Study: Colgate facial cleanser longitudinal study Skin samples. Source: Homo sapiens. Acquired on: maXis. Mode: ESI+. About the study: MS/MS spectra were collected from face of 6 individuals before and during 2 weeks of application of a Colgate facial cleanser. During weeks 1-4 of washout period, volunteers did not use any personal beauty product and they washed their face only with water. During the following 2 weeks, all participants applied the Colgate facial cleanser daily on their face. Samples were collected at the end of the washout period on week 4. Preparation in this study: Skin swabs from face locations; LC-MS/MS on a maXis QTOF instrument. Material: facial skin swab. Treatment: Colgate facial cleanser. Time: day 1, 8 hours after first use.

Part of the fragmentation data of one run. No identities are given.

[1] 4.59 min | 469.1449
469.147:100 467.257:13 277.069:6 167.105:5 249.150:5 233.090:5 166.089:4 423.268:4 217.107:4 129.053:4

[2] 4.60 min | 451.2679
451.269:100 449.256:60 449.212:27 433.269:18 211.149:16 85.062:14 321.166:12 373.149:12 432.271:12 167.107:12

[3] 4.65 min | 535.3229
535.322:100 533.301:73 533.336:35 267.156:26 419.250:24 184.072:14 518.343:12 519.339:12 477.284:12 317.168:11

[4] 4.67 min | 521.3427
519.327:100 521.339:99 149.097:20 501.327:14 282.147:11 221.103:11 267.117:10 131.093:10 185.137:10 485.317:9

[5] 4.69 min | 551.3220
551.316:100 549.298:96 549.381:77 251.123:52 549.338:43 165.089:32 101.059:29 291.195:28 307.154:28 225.109:27

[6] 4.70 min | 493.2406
493.242:100 249.110:36 491.255:18 491.290:14 477.321:14 305.130:12 370.184:10 333.198:9 265.136:8 135.117:8

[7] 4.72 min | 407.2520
407.248:100 139.048:32 405.257:31 342.182:18 125.024:18 137.097:17 166.090:14 168.070:14 183.112:13 389.290:13

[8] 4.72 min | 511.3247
223.141:100 509.281:95 477.283:91 167.106:70 251.129:69 267.157:69 187.113:67 169.083:67 141.091:62 181.123:61

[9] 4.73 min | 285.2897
285.291:100 240.233:91 241.239:18 183.173:4 223.160:3 163.150:3 75.047:3

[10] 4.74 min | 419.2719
419.277:100 417.263:18 217.153:15 303.159:15 417.216:14 304.155:13 163.074:13 341.214:13 167.067:12 203.129:12

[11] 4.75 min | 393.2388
391.212:100 319.160:83 375.240:82 164.161:77 235.138:77 391.259:77 111.040:73 131.087:73 313.357:67 357.224:67

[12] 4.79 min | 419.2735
417.254:100 163.023:49 167.076:47 217.143:46 156.112:42 224.136:41 93.072:36 309.160:35 172.061:34 301.154:34

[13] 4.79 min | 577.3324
575.328:100 321.169:59 437.251:44 403.219:41 375.231:40 574.320:39 293.206:38 273.114:37 297.223:36 351.257:35

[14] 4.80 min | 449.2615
449.266:100 431.255:27 447.226:22 447.272:9 391.227:8 291.204:8 248.039:7 167.104:6 413.243:6 204.148:6

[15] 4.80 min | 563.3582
563.361:100 561.339:50 547.344:17 363.199:15 213.105:15 561.293:15 560.310:14 323.182:13 525.370:12 373.173:11

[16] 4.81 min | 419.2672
417.254:100 400.335:86 357.246:67 385.247:64 121.023:56 246.125:54 137.093:53 155.098:50 400.286:49 274.185:48

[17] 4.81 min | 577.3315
575.315:100 99.042:38 345.178:29 267.159:29 167.140:26 235.097:26 250.119:26 365.186:26 209.157:26 333.175:26

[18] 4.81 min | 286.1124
240.227:100 181.054:92 244.239:29 93.071:27 239.132:23 135.113:23 170.097:22 225.217:21 167.030:20 243.234:20

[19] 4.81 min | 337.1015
337.104:100 121.099:19 293.213:18 335.213:16 335.236:16 253.171:15 335.316:14 159.076:14 201.120:13 199.145:12

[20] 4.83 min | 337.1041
335.216:100 184.107:84 198.990:83 293.195:77 151.109:76 335.296:74 85.070:69 217.163:67 335.172:67 221.156:66

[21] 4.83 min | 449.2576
449.252:100 447.243:24 447.290:18 233.118:15 431.230:14 175.078:12 93.068:10 262.147:10 388.222:9 241.156:9

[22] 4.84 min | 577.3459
575.305:100 575.357:95 272.258:51 294.244:51 251.131:37 175.071:33 440.271:31 309.204:30 291.159:29 281.179:29

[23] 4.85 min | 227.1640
195.135:100 149.127:97 209.157:76 127.114:48 191.140:42 177.120:42 205.097:42 133.097:38 209.120:37 213.144:29

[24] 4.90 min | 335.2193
333.200:100 95.049:83 171.138:83 317.208:80 173.092:75 174.155:61 319.225:55 101.053:51 185.129:51 205.089:51

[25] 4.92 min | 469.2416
467.255:100 467.279:90 171.043:64 432.266:58 195.102:56 256.136:53 227.183:53 153.109:49 135.119:49 246.144:49

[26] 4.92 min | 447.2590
245.143:100 227.135:52 259.158:38 445.250:26 397.228:22 429.267:21 259.138:20 189.114:19 147.125:18 203.130:18

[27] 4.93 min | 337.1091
337.108:100 335.240:24 335.215:14 195.112:12 95.089:11 299.136:10 291.249:9 205.123:9 279.200:7 171.101:7

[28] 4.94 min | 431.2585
223.155:100 429.232:98 283.153:95 429.286:92 317.176:72 138.031:68 181.061:61 291.157:58 207.137:57 233.114:55

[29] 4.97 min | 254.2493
254.251:100 227.133:60 231.100:18 237.229:15 156.178:13 237.127:11 167.164:11 93.074:11 209.107:10 236.250:10

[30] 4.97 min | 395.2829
393.238:100 191.149:50 151.120:50 141.090:49 377.276:44 163.119:39 230.168:34 148.077:29 224.031:29 183.143:29

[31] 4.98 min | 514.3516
171.138:100 497.332:28 291.163:16 172.140:14 123.083:13 479.341:12 155.132:10 172.159:10 125.092:10 498.346:10

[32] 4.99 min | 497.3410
171.141:100 495.308:28 177.111:17 172.141:12 151.114:9 169.129:8 243.041:7 459.300:7 405.158:7 477.316:6

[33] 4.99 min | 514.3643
171.134:100 171.146:100 497.344:58 307.142:37 373.172:32 343.186:31 269.141:29 275.206:29 468.306:28 111.048:28

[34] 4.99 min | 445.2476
247.148:100 427.267:97 443.278:97 319.135:90 167.111:89 409.293:83 426.260:83 184.069:82 256.123:80 429.252:80

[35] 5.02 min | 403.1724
403.171:100 401.263:31 115.110:14 177.082:13 349.153:12 93.073:12 401.305:12 383.284:11 401.196:11 265.139:11

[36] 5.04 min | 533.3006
533.300:100 531.399:34 531.304:32 531.340:24 375.186:20 184.072:12 253.125:12 169.108:11 251.180:11 187.112:11

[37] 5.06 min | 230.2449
230.245:100 215.104:7 156.152:6 184.122:6 156.093:5 215.126:4 223.108:4 173.135:4 153.128:3 215.158:3

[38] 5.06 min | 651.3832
649.428:100 649.370:74 335.219:64 231.138:51 191.099:40 297.145:40 273.178:39 370.145:39 435.234:39 286.072:38

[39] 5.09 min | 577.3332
577.335:100 575.314:57 575.358:47 125.098:27 574.353:27 173.122:27 159.085:22 349.201:20 275.108:19 223.128:18

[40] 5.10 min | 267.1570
267.155:100 95.086:21 251.201:18 159.097:14 241.080:13 195.174:12 109.097:12 163.100:11 93.065:10 132.089:9

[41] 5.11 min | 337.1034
337.099:100 335.216:69 335.259:17 277.218:8 291.190:8 201.109:7 272.168:7 125.093:7 233.152:7 279.197:7

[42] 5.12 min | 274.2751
274.278:100 256.266:44 257.272:16 199.106:13 258.277:11 241.181:10 149.097:10 105.079:8 238.232:8 147.096:8

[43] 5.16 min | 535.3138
533.311:100 533.250:73 533.358:66 533.406:55 351.235:37 325.153:36 163.160:34 137.063:33 183.095:32 245.145:32

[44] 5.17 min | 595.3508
593.303:100 595.344:88 593.340:69 592.342:61 593.401:43 377.182:37 309.193:36 305.157:32 189.136:32 527.364:30

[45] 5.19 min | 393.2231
393.227:100 391.182:31 121.102:31 227.123:20 391.246:20 267.127:19 165.156:19 374.310:18 309.216:17 347.231:16

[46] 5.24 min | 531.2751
529.341:100 118.084:82 119.084:74 529.299:72 133.063:49 531.278:46 309.158:42 278.150:41 257.147:38 319.278:36

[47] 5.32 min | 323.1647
176.083:100 289.218:59 305.251:57 276.189:56 174.138:46 305.209:45 109.066:39 155.113:39 178.075:37 189.088:37

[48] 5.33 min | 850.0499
808.005:100 850.047:38 808.997:22 675.977:12 319.931:9 211.156:7 543.961:6 468.292:6 848.515:6 607.966:5

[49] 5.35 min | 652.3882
337.108:100 369.250:81 521.286:75 338.110:67 650.368:54 329.106:46 303.092:41 249.145:40 649.377:38 375.185:37

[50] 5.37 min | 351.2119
351.213:100 95.083:24 209.127:18 333.196:16 161.126:15 205.122:15 251.160:15 236.215:13 171.056:13 349.208:13

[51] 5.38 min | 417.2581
417.259:100 415.249:66 119.087:31 301.184:30 95.088:26 294.264:24 151.072:22 242.185:21 169.107:20 185.122:20

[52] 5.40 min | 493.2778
334.093:100 493.271:98 491.297:69 491.255:67 477.245:66 207.137:56 476.269:51 160.988:49 149.127:44 418.262:44

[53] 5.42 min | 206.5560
105.035:100 81.069:16 160.988:14 176.998:14 189.161:13 197.008:11 178.067:5

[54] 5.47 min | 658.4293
344.315:100 337.105:71 345.319:27 425.266:25 345.201:23 207.148:22 308.289:21 339.203:20 201.168:19 117.088:19

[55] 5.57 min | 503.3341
503.332:100 501.291:21 275.201:17 149.060:13 261.226:13 445.300:11 198.138:10 211.140:10 417.199:10 337.143:10

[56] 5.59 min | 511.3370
511.338:100 97.063:11 509.319:10 509.289:10 477.300:9 134.073:9 460.327:8 209.157:8 145.101:8 144.108:8

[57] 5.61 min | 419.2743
419.278:100 417.251:11 417.234:9 167.068:8 361.237:7 161.083:7 234.141:7 99.077:7 318.216:7 135.128:6

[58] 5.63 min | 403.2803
403.278:100 401.265:17 163.078:12 161.128:8 237.174:7 109.066:7 257.008:7 296.140:7 385.262:7 401.311:6

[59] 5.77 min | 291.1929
291.190:100 219.171:18 193.121:16 131.083:14 211.172:14 177.127:14 235.168:13 209.127:12 213.130:10 237.114:10

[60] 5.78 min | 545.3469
545.343:100 272.224:49 543.340:32 429.258:11 197.116:10 348.206:10 527.359:10 225.107:9 375.457:9 303.198:9

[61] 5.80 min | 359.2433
217.142:100 357.260:75 357.149:57 199.166:49 221.130:43 155.087:42 282.151:40 218.144:40 303.190:40 237.167:39

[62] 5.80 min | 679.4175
679.417:100 677.358:29 357.289:9 676.422:8 353.239:8 677.459:8 176.119:7 491.309:7 361.238:7 338.150:6

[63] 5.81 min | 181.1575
181.161:100 163.145:45 95.086:40 164.152:17 99.082:16 107.082:13 97.101:12

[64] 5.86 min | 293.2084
293.206:100 291.189:19 194.127:9 277.164:8 177.123:7 105.088:6 99.043:6 187.108:6 122.100:6 179.105:6

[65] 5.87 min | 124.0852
124.086:100 124.050:14

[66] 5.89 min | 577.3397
577.337:100 275.121:51 361.193:35 143.107:32 575.336:25 349.194:22 337.097:21 377.229:20 259.184:19 333.202:19

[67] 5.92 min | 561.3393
561.336:100 558.457:32 293.208:30 559.320:29 387.215:18 559.365:13 321.164:12 99.079:11 558.320:11 279.122:10

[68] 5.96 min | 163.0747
163.075:100 105.031:23 106.037:3

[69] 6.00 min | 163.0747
163.076:100 105.035:35

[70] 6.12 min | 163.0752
163.076:100 105.034:32 106.038:3

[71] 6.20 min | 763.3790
421.224:100 365.133:81 419.179:40 761.453:31 366.144:26 423.230:23 491.295:23 267.120:23 451.261:21 402.230:19

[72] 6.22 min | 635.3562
365.133:100 350.243:45 366.132:42 633.370:40 633.410:39 307.228:39 133.084:37 349.227:34 177.112:32 352.207:28

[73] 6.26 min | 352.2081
352.208:100 252.157:58 350.236:18 156.100:15 212.158:5 265.131:4 289.179:4 296.143:4 152.105:4 93.068:3

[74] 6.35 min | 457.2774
457.280:100 275.109:11 276.110:4 455.337:4 399.263:3 437.288:2 90.068:2 201.158:2 269.140:2 177.110:2

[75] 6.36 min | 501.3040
501.309:100 319.141:13 443.306:4 499.375:3 499.353:3 245.136:2 313.281:2 236.156:2 320.139:2 498.394:2

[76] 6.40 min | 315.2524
223.205:100 315.248:58 297.237:38 149.058:35 205.203:29 241.213:16 224.219:13 111.119:12 185.153:12 123.118:12

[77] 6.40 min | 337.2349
337.232:100 291.197:77 279.236:12 319.293:12 175.114:11 127.075:10 317.208:9 208.152:9 292.199:9 165.094:9

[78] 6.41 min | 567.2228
567.225:100 347.108:26 133.085:22 565.349:20 169.088:16 467.296:14 565.406:14 445.179:14 229.048:14 211.209:13

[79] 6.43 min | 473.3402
473.346:100 471.335:15 99.083:8 263.159:5 183.128:5 177.110:5 325.130:5 273.189:5 131.084:4 218.182:4

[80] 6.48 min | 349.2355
347.231:100 109.054:31 255.193:28 109.109:28 291.223:27 187.152:25 331.224:22 181.079:20 329.263:20 313.163:19

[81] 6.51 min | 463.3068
463.311:100 461.340:14 113.134:9 461.290:9 117.094:9 133.094:9 315.300:8 309.186:7 251.206:7 337.157:7

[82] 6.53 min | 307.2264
307.228:100 275.210:19 276.205:11 151.115:11 177.134:11 99.078:10 305.219:10 145.106:8 259.207:7 105.079:7

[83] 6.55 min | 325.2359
293.212:100 323.250:42 277.220:28 294.219:25 307.248:18 306.269:14 307.215:13 99.080:12 145.110:12 93.071:10

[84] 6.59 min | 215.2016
215.202:100 95.087:9 197.192:7 168.091:7 115.074:6 179.173:5 195.174:5

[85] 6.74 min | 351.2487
333.317:100 349.291:100 151.092:83 189.120:76 331.264:66 89.065:64 161.124:60 333.212:57 303.196:56 193.125:52

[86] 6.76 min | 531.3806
531.386:100 529.351:16 187.148:12 451.310:9 469.326:7 188.157:6 331.232:5 452.335:4 201.164:4 471.318:4

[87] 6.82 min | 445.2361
445.237:100 443.332:89 179.073:13 389.170:8 348.312:6 333.111:6 347.309:5 269.163:5 135.072:5 390.170:5

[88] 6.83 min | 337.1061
337.107:100 293.207:64 290.218:17 192.139:15 319.304:13 335.259:12 320.301:10 99.082:9 125.094:6 335.223:6

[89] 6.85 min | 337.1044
337.099:100 291.190:13 335.174:8 319.260:5 95.079:4 218.148:4 335.247:4 97.106:4 321.307:4 314.140:4

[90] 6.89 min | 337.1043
337.105:100 335.259:10 295.225:9 313.158:6 203.099:3 160.130:3 239.169:3 291.240:3 163.157:3 335.219:3

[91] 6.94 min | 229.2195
229.217:100 117.093:9 85.094:6 191.182:6 103.077:5 173.151:4 85.111:4 97.068:3 96.092:3 209.192:3

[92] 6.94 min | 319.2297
218.190:100 135.114:98 235.119:90 140.083:80 301.249:76 261.144:75 241.208:73 192.183:64 149.125:59 277.215:53

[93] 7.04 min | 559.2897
479.414:100 479.386:90 190.114:38 285.272:33 480.414:31 557.418:29 156.085:26 557.470:26 283.181:25 111.086:23

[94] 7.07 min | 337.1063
337.106:100 335.256:40 335.177:15 291.198:11 291.264:7 193.119:7 175.148:7 177.121:5 237.039:4 293.300:4

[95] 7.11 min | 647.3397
647.341:100 337.102:11 347.253:10 348.264:8 645.411:7 644.372:6 567.441:6 335.246:6 333.231:5 209.115:5

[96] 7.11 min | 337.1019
337.104:100 335.253:74 153.052:5 173.130:4 321.234:4 95.083:3 224.070:3 135.119:3 229.116:3 321.321:3

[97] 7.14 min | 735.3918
735.391:100 615.446:10 733.446:7 655.487:4 616.444:4 732.454:2 281.244:2 732.488:2 656.498:1 347.257:1

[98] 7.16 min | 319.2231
319.223:100 283.265:19 277.215:12 278.214:7 219.209:3 239.158:3 275.201:3 109.066:3 127.080:3 108.070:3

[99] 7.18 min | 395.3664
395.370:100 107.070:34 159.116:14 173.133:11 187.147:10 275.270:9 201.163:9 393.255:8 133.094:8 108.091:7

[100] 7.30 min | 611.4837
133.083:100 177.110:91 415.252:63 329.307:48 285.276:46 89.060:38 221.136:36 269.241:29 117.086:23 239.148:20

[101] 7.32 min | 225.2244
95.086:100 109.104:79 85.103:40 137.132:36 111.120:35 123.119:33 125.134:21 96.092:18 225.226:18 83.087:18

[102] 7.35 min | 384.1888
272.069:100 271.226:51 382.414:51 169.046:49 321.144:40 217.143:39 241.192:38 157.013:37 237.221:37 324.146:35

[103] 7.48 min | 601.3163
601.311:100 315.098:18 599.454:17 599.418:13 545.249:10 259.036:7 499.254:5 527.237:5 179.068:4 471.179:4

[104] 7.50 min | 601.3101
601.317:100 315.096:19 599.414:13 259.036:7 527.245:6 545.273:6 499.242:4 528.253:4 471.186:3 316.117:2

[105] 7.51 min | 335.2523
333.249:100 333.220:87 117.053:75 193.210:66 123.079:58 316.139:51 317.256:51 306.882:49 191.193:49 333.167:48

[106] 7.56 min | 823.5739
823.567:100 821.522:9 820.589:6 821.573:6 423.300:3 803.611:3 751.567:3 349.291:3 820.482:3 819.597:3

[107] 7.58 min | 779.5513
779.554:100 159.121:3 523.368:2 689.419:2 777.516:2 776.605:2 735.528:2 489.310:2 243.939:2 91.054:1

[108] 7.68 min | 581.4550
133.084:100 581.459:84 177.117:46 579.399:36 371.227:31 283.177:24 131.067:23 163.119:23 211.235:22 134.088:22

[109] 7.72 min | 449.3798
449.386:100 239.150:56 133.087:25 177.113:16 299.295:12 89.060:11 240.152:7 221.145:4 343.319:4 447.316:3

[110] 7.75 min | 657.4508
657.454:100 339.279:12 655.419:8 255.115:7 383.309:7 155.105:4 168.115:4 221.111:4 199.131:4 435.336:4

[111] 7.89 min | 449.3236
447.276:100 178.091:94 95.081:83 447.197:76 315.299:71 188.134:70 109.056:69 273.167:68 111.083:66 104.043:63

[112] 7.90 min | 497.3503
497.355:100 381.275:65 495.341:17 382.283:14 437.299:13 439.305:12 423.286:12 323.255:12 440.329:11 220.107:10

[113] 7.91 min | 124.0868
124.090:100 123.081:17 124.042:9 123.975:7

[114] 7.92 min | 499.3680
497.352:100 382.285:31 381.276:27 419.390:19 497.225:18 424.296:16 481.325:16 255.241:15 409.284:13 189.167:13

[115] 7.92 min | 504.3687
502.338:100 149.128:62 249.120:60 123.122:55 217.139:54 127.079:50 254.207:50 93.065:49 151.114:48 183.101:48

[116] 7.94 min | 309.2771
309.281:100 97.099:70 273.257:69 291.264:53 263.234:51 95.086:50 292.271:48 111.115:39 113.096:38 165.128:37

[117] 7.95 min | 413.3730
413.375:100 141.087:61 395.364:40 173.137:35 119.084:35 109.063:34 239.096:32 137.095:28 411.362:28 189.113:26

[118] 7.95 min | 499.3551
497.362:100 381.266:92 419.376:71 439.308:37 497.323:36 147.119:31 439.341:29 420.374:29 481.391:28 156.108:27
